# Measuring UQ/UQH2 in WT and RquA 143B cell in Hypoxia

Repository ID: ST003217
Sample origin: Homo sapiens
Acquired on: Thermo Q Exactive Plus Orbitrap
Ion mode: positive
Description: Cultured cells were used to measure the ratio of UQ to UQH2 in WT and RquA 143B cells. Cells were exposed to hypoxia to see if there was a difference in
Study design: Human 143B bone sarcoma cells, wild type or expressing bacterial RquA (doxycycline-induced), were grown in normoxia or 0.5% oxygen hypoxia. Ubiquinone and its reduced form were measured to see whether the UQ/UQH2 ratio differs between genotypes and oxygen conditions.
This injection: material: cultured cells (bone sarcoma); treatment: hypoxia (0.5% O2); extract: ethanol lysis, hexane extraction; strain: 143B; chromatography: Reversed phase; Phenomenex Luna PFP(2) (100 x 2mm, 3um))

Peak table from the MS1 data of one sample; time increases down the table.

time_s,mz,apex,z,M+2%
53,841.702,5.8e4,-,-
53,851.502,4.2e4,-,-
53,833.587,4.2e4,-,-
53,878.525,3.8e4,-,-
54,861.499,1.4e5,-,-
54,807.581,1.0e5,-,-
54,843.714,5.0e4,-,-
54,637.500,3.6e4,-,-
54,787.068,3.9e4,-,-
54,851.672,7.3e4,-,-
54,830.563,6.1e4,-,-
54,786.300,8.8e4,-,-
54,841.709,7.3e4,-,-
54,863.642,4.8e4,-,-
54,711.497,5.0e4,-,-
54,804.547,4.1e4,-,-
55,844.543,7.3e4,-,-
55,713.443,5.9e4,-,-
55,792.028,4.3e4,-,-
55,827.694,8.0e4,-,-
55,691.462,3.8e4,-,-
55,850.492,7.7e4,-,-
55,815.074,3.8e4,-,-
55,842.685,8.8e4,-,-
55,761.040,5.3e4,-,-
55,767.549,1.0e5,-,-
55,775.033,3.9e4,-,-
55,789.048,3.7e4,-,-
55,760.059,3.9e4,-,-
56,872.543,4.4e4,-,-
56,846.664,4.0e4,-,-
56,876.518,3.9e4,-,-
56,647.445,7.8e4,-,-
56,851.681,7.8e4,-,-
56,843.704,4.9e4,-,-
56,804.542,4.4e4,-,-
56,670.425,3.5e4,-,-
56,871.699,8.4e4,-,-
56,633.636,6.5e4,-,-
56,852.495,4.5e4,-,-
56,669.421,7.8e4,-,-
56,804.673,4.8e4,-,-
56,760.811,1.5e5,-,-
56,831.562,3.9e4,-,-
56,807.080,3.4e4,-,-
56,722.471,9.7e4,1,-
56,761.877,9.3e4,-,-
56,841.697,6.9e4,-,-
56,746.887,6.7e4,-,-
56,889.540,4.0e4,-,-
56,774.056,3.5e4,-,-
57,863.636,5.2e4,-,-
57,648.451,3.8e4,-,-
57,761.819,7.0e4,-,-
57,852.514,4.6e4,-,-
57,894.687,3.7e4,-,-
57,604.524,6.8e4,-,-
57,805.553,5.0e4,-,-
57,877.522,3.4e4,-,-
57,863.649,3.7e4,-,-
57,606.552,6.1e4,-,-
57,755.556,4.4e4,-,-
57,806.065,3.9e4,-,-
57,842.674,1.1e5,-,-
57,603.412,1.1e5,1,-
57,788.048,8.3e4,-,-
58,625.395,8.5e4,-,-
58,844.534,7.7e4,-,-
58,765.582,6.2e4,-,-
58,846.654,4.4e4,-,-
58,815.072,3.7e4,-,-
58,856.579,5.5e4,-,-
58,741.541,4.4e4,-,-
58,641.366,3.4e4,-,-
58,781.052,9.3e4,1,-
58,841.719,8.1e4,-,-
58,786.902,7.0e4,-,-
58,604.537,6.8e4,-,-
58,849.657,5.8e4,-,-
58,804.545,5.3e4,-,-
58,717.564,5.0e4,-,-
58,863.640,4.8e4,-,-
58,610.591,3.5e4,-,-
58,760.957,7.2e4,-,-
58,761.215,4.6e4,-,-
58,629.541,8.5e4,-,-
58,841.695,6.6e4,-,-
58,846.674,3.6e4,-,-
59,791.638,6.5e4,-,-
59,869.684,3.5e4,-,-
59,634.413,1.5e5,1,-
59,801.049,8.5e4,-,-
59,793.061,6.0e4,-,-
59,862.508,4.8e4,-,-
59,717.558,4.2e4,-,-
59,870.549,4.2e4,-,-
59,852.515,3.8e4,-,-
59,833.586,3.8e4,-,-
59,789.050,4.9e4,-,-
59,851.506,3.9e4,-,-
59,647.458,8.8e4,-,-
59,663.447,1.4e5,-,-
59,680.504,4.0e4,-,-
59,689.532,3.5e4,-,-
59,872.706,3.4e4,-,-
60,786.485,1.5e5,-,-
60,694.556,6.5e4,-,-
60,846.674,5.0e4,-,-
60,796.067,3.9e4,-,-
60,830.558,6.2e4,1,-
60,688.521,6.1e4,-,-
60,805.558,4.2e4,-,-
60,863.652,4.2e4,-,-
60,765.582,5.8e4,-,-
61,868.490,3.8e4,-,-
61,841.693,6.7e4,-,-
61,851.496,3.8e4,-,-
61,775.036,3.4e4,-,-
61,888.527,7.5e4,-,-
61,679.508,1.4e5,-,-
61,717.564,4.6e4,-,-
61,876.523,3.8e4,-,-
61,644.497,6.7e4,-,-
61,889.543,3.5e4,-,-
61,842.669,9.8e4,-,-
61,843.715,5.2e4,-,-
61,846.663,3.8e4,-,-
62,604.526,7.8e4,-,-
62,787.068,3.5e4,-,-
62,788.051,8.0e4,1,-
62,815.073,3.4e4,-,-
62,852.499,3.9e4,-,-
62,878.526,3.8e4,-,-
62,851.506,3.7e4,-,-
62,792.032,4.3e4,-,-
62,815.079,3.4e4,-,-
62,765.573,6.8e4,-,-
62,746.387,6.3e4,-,-
62,708.571,3.4e4,-,-
62,871.696,9.0e4,-,-
62,862.507,4.6e4,-,-
62,784.041,4.2e4,-,-
62,852.514,3.7e4,-,-
63,841.709,7.1e4,-,-
63,664.462,4.9e4,-,-
63,863.651,4.9e4,-,-
63,888.540,6.8e4,-,-
63,849.656,5.7e4,-,-
63,843.715,5.0e4,-,-
63,928.500,3.7e4,-,-
63,600.467,7.4e4,-,-
63,805.045,4.0e4,2,-
63,755.550,3.5e4,-,-
63,843.734,6.0e4,-,-
64,717.565,4.5e4,-,-
64,746.326,6.9e4,-,-
64,888.532,6.9e4,-,-
64,849.668,5.9e4,-,-
64,796.063,3.7e4,-,-
64,852.499,4.4e4,1,-
64,787.302,5.1e4,-,-
64,791.631,6.6e4,-,-
65,604.526,9.0e4,-,-
65,606.543,6.4e4,-,-
65,760.958,5.8e4,-,-
65,787.489,4.3e4,-,-
65,767.048,3.5e4,-,-
65,822.490,3.8e4,-,-
65,708.561,3.7e4,-,-
65,782.059,3.5e4,-,-
65,765.586,6.4e4,-,-
65,841.687,6.8e4,-,-
65,694.552,6.1e4,-,-
65,805.559,4.3e4,2,-
65,747.886,3.5e4,-,-
66,868.482,3.4e4,-,-
66,847.532,4.0e4,-,-
66,846.506,7.2e4,-,-
66,841.705,7.1e4,-,-
66,662.515,4.1e4,-,-
66,885.550,4.0e4,-,-
66,828.688,1.1e5,-,-
66,843.714,5.1e4,-,-
66,755.563,3.8e4,-,-
67,746.387,5.6e4,-,-
67,868.495,3.8e4,-,-
67,845.537,3.4e4,-,-
67,793.059,4.4e4,-,-
67,760.957,5.3e4,-,-
67,846.506,6.5e4,-,-
67,787.490,6.2e4,-,-
67,694.557,5.6e4,-,-
68,789.050,4.0e4,-,-
68,792.031,3.9e4,-,-
68,767.046,3.5e4,-,-
68,765.582,7.2e4,-,-
68,746.326,7.0e4,-,-
68,760.058,3.4e4,-,-
68,702.539,6.3e4,-,-
68,750.648,5.1e4,-,-
68,787.302,4.9e4,-,-
68,626.523,3.5e4,-,-
68,768.431,3.4e4,-,-
68,888.527,6.0e4,-,-
68,889.552,3.6e4,-,-
68,804.545,3.4e4,-,-
69,610.591,4.0e4,-,-
69,791.642,5.5e4,-,-
69,787.371,3.6e4,-,-
69,792.028,3.5e4,-,-
69,705.604,1.6e5,-,-
69,846.526,4.9e4,-,-
69,805.553,4.3e4,-,-
69,902.562,3.6e4,-,-
69,863.657,6.2e4,-,-
69,741.539,4.3e4,-,-
69,615.626,3.4e4,-,-
70,842.678,8.7e4,-,-
70,658.512,7.2e4,-,-
70,631.623,6.3e4,-,-
70,878.525,3.4e4,-,-
70,694.551,6.4e4,-,-
70,888.551,5.9e4,-,-
70,606.552,5.7e4,-,-
70,717.561,4.5e4,-,-
70,845.529,3.9e4,-,-
71,760.957,6.2e4,-,-
71,792.031,3.4e4,-,-
71,843.732,7.1e4,-,-
71,755.561,4.0e4,-,-
71,863.662,5.7e4,-,-
71,847.525,3.5e4,-,-
71,850.493,4.5e4,-,-
71,849.660,7.0e4,-,-
71,765.579,6.6e4,-,-
71,905.590,4.2e4,-,-
71,843.699,5.4e4,-,-
71,787.302,4.6e4,-,-
71,750.651,4.0e4,-,-
72,843.717,4.5e4,-,-
72,787.371,3.9e4,-,-
72,615.487,4.2e4,-,-
72,688.524,3.9e4,-,-
72,801.650,1.5e5,-,-
72,846.655,6.0e4,-,-
72,614.486,1.2e5,-,-
72,694.555,6.4e4,-,-
72,863.642,6.0e4,-,-
72,888.537,6.0e4,-,-
72,847.521,3.5e4,-,-
72,786.485,1.6e5,1,-
72,795.064,3.9e4,-,-
73,705.585,1.4e5,-,-
73,888.550,6.5e4,-,-
73,846.504,5.9e4,-,-
73,792.033,4.1e4,-,-
73,796.070,3.7e4,-,-
73,765.593,6.0e4,-,-
73,856.572,4.7e4,-,-
73,872.545,4.2e4,-,-
73,850.496,4.7e4,-,-
73,786.368,1.2e5,-,-
73,746.386,5.9e4,-,-
73,843.733,5.9e4,-,-
73,862.502,3.8e4,-,-
74,631.624,5.7e4,-,-
74,705.603,1.6e5,-,-
74,750.648,6.1e4,-,-
74,888.531,5.5e4,-,-
75,890.675,3.5e4,-,-
75,664.530,4.8e4,-,-
75,647.457,1.3e5,1,-
75,680.487,6.6e4,-,-
76,841.718,7.9e4,-,-
76,765.580,6.7e4,-,-
76,796.064,3.4e4,-,-
76,902.556,3.5e4,-,-
76,847.650,4.0e4,-,-
76,610.592,5.0e4,-,-
76,854.697,4.4e4,-,-
76,787.067,3.6e4,-,-
76,613.615,1.2e5,-,-
76,920.710,3.8e4,-,-
76,633.637,3.8e4,-,-
76,869.686,3.4e4,-,-
76,846.654,6.3e4,-,-
76,889.545,4.6e4,-,-
76,708.554,4.5e4,-,-
76,784.039,4.1e4,-,-
77,772.069,4.6e4,-,-
77,740.533,1.1e5,-,-
77,861.499,1.0e5,-,-
77,787.488,6.3e4,-,-
77,846.526,6.2e4,-,-
77,664.532,5.7e4,-,-
77,876.543,5.2e4,-,-
77,702.548,3.6e4,-,-
77,852.515,4.4e4,-,-
77,845.532,4.2e4,-,-
77,804.546,3.7e4,-,-
77,863.643,6.6e4,-,-
77,894.691,4.6e4,-,-
77,850.497,4.6e4,-,-
78,841.711,8.8e4,-,-
78,827.689,1.1e5,-,-
78,737.581,1.0e5,-,-
78,849.658,7.1e4,-,-
78,760.957,6.4e4,-,-
78,843.733,6.3e4,-,-
78,902.561,5.1e4,-,-
78,664.543,7.5e4,-,-
78,780.053,5.9e4,-,-
78,802.065,5.3e4,-,-
78,805.556,4.5e4,-,-
78,795.066,5.0e4,-,-
78,842.670,1.2e5,-,-
78,787.372,5.1e4,-,-
78,920.711,3.5e4,-,-
78,865.653,1.2e5,-,-
78,786.300,1.1e5,1,-
78,843.717,7.6e4,-,-
78,846.668,6.6e4,-,-
78,723.601,7.7e4,-,-
78,616.638,5.8e4,-,-
78,600.610,3.4e4,-,-
79,746.326,8.0e4,-,-
79,888.551,7.0e4,-,-
79,741.538,5.4e4,-,-
79,885.549,4.0e4,-,-
79,905.594,5.8e4,-,-
79,872.546,3.9e4,-,-
79,801.055,6.5e4,-,-
79,708.559,4.1e4,-,-
79,781.054,7.2e4,-,-
79,717.565,6.0e4,-,-
79,826.670,1.7e5,-,-
79,761.878,7.6e4,-,-
79,761.040,4.3e4,-,-
79,704.544,1.7e5,-,-
79,728.554,6.5e4,1,-
79,761.216,5.6e4,-,-
79,846.654,5.3e4,1,-
79,792.033,3.5e4,-,-
80,787.302,5.4e4,-,-
80,760.060,3.9e4,-,-
80,841.721,7.8e4,-,-
80,868.676,7.1e4,-,-
80,755.561,4.1e4,-,-
80,889.545,4.0e4,-,-
80,830.688,4.1e4,-,-
80,842.676,1.1e5,-,-
80,793.062,6.1e4,-,-
80,849.663,7.9e4,-,-
80,902.560,5.3e4,-,-
80,781.058,5.0e4,-,-
80,787.372,6.0e4,-,-
81,672.531,3.7e4,-,-
81,760.958,5.6e4,-,-
81,791.541,1.0e5,-,-
81,741.537,4.7e4,-,-
81,845.531,4.5e4,-,-
81,850.499,3.5e4,-,-
81,868.490,4.1e4,-,-
81,694.549,6.2e4,-,-
81,852.515,3.9e4,-,-
82,750.645,6.8e4,-,-
82,802.065,4.7e4,-,-
82,804.543,3.9e4,-,-
82,794.065,6.2e4,-,-
82,680.497,3.4e4,-,-
82,664.544,8.6e4,-,-
82,888.553,5.7e4,-,-
82,739.547,5.0e4,-,-
82,871.698,1.1e5,-,-
82,894.693,4.8e4,-,-
82,795.067,3.8e4,-,-
82,788.315,4.6e4,-,-
82,815.078,3.4e4,-,-
82,846.665,6.2e4,-,-
83,784.042,3.5e4,-,-
83,801.663,1.6e5,-,-
83,791.542,8.0e4,-,-
83,665.531,3.9e4,-,-
83,805.556,3.8e4,-,-
83,830.554,3.8e4,-,-
83,786.368,1.3e5,-,-
83,861.498,8.6e4,-,-
83,841.700,7.4e4,-,-
83,746.387,5.0e4,-,-
83,889.547,4.6e4,-,-
83,786.109,4.2e4,-,-
83,894.686,3.7e4,1,-
83,843.732,7.0e4,-,-
83,804.670,6.4e4,-,-
83,852.515,3.9e4,-,-
83,796.064,3.4e4,-,-
83,787.487,6.5e4,-,-
83,781.053,5.7e4,-,-
83,856.578,4.6e4,-,-
83,872.544,3.7e4,-,-
